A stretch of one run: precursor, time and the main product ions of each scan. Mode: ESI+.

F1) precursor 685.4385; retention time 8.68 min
685.4415 100
190.8742 5
190.8992 5
230.1241 5
122.0852 4
154.0635 4
100.0860 3
209.0240 3
331.9079 3
231.9809 3
250.9083 3
275.0392 3
284.8088 3
381.2940 3
119.0880 3
208.9109 3
508.7712 3
670.4615 3

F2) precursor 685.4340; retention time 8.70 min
685.4330 100
190.9005 5
203.0575 5
235.1588 5
417.8227 5
171.0507 4
215.1465 4
109.1001 4
346.8395 4
665.4401 4
204.0384 4
208.1620 4
386.1320 4
510.3411 4
276.9896 4
319.9635 4
497.2732 4
611.6459 4

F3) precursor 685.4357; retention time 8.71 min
685.4388 100
184.8858 6
665.4669 6
80.9445 5
175.1426 5
309.0157 5
204.1527 5
225.8699 5
285.8018 4
352.7707 4
496.2543 4
310.9552 4
400.7242 4
432.8779 4
629.0886 4
535.2626 3
190.8972 3
204.0602 3

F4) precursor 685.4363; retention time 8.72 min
685.4391 100
210.0454 6
345.2293 4
439.1902 4
351.1461 4
117.0922 3
664.4842 3
446.7050 3
496.8181 3
665.4643 3
125.9757 3
346.7952 3
140.0679 3
175.1341 3
246.8433 3
446.8130 3
496.2692 3
190.9025 3

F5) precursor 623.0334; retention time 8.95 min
623.0349 100
540.0067 85
475.9892 73
246.9222 62
243.9432 57
245.9377 47
477.9872 47
455.9834 47
351.9609 43
289.9422 41
227.9268 34
212.9152 33
288.9330 31
274.9310 28
331.9620 28
413.9772 27
285.9527 25
558.0143 25

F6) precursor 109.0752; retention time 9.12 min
109.0761 100
106.0205 10
97.0134 6

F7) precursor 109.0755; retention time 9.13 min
109.0747 100
106.0080 12

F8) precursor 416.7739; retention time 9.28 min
80.9463 100
107.9670 25
190.9009 21
82.9424 18
414.3186 14
213.0069 14
168.0125 13
189.0575 13
205.0633 12
352.9805 11
381.9632 11
254.1181 11
288.9897 10
415.2283 10
172.9725 9
208.8174 9
363.1267 9
414.2822 9

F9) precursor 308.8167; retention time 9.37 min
80.9479 100
82.9470 30
107.9669 25
90.9745 22
184.1024 20
267.0811 15
250.9730 12
190.9037 10
169.0786 9
184.8877 9
307.1852 9
140.9037 8
266.1052 8
138.9003 7
158.9647 5
266.0436 5

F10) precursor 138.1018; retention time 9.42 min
138.1035 100
80.9462 12
97.0754 10
121.0796 9
120.0526 7
80.9987 6

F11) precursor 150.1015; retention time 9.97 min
150.1019 100
133.0746 27
121.0699 19
80.9469 18
111.0899 15
109.0758 14
82.9451 11
90.9785 11
110.0619 11
107.0601 10
136.0979 10
94.0597 9
123.0903 8
81.0374 8

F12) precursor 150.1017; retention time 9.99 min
150.1008 100
83.0595 28
110.0698 26
82.9447 24
81.0424 17
132.0804 16
82.0460 14
109.0731 13
94.0716 12
134.0557 10

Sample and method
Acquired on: maXis 4G
Study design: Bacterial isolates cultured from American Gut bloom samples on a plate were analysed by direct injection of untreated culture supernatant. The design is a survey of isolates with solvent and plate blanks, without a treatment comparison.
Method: direct injection, maXis 4G
Run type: blank
Title: AMG Bloom Attack untreated supernatant
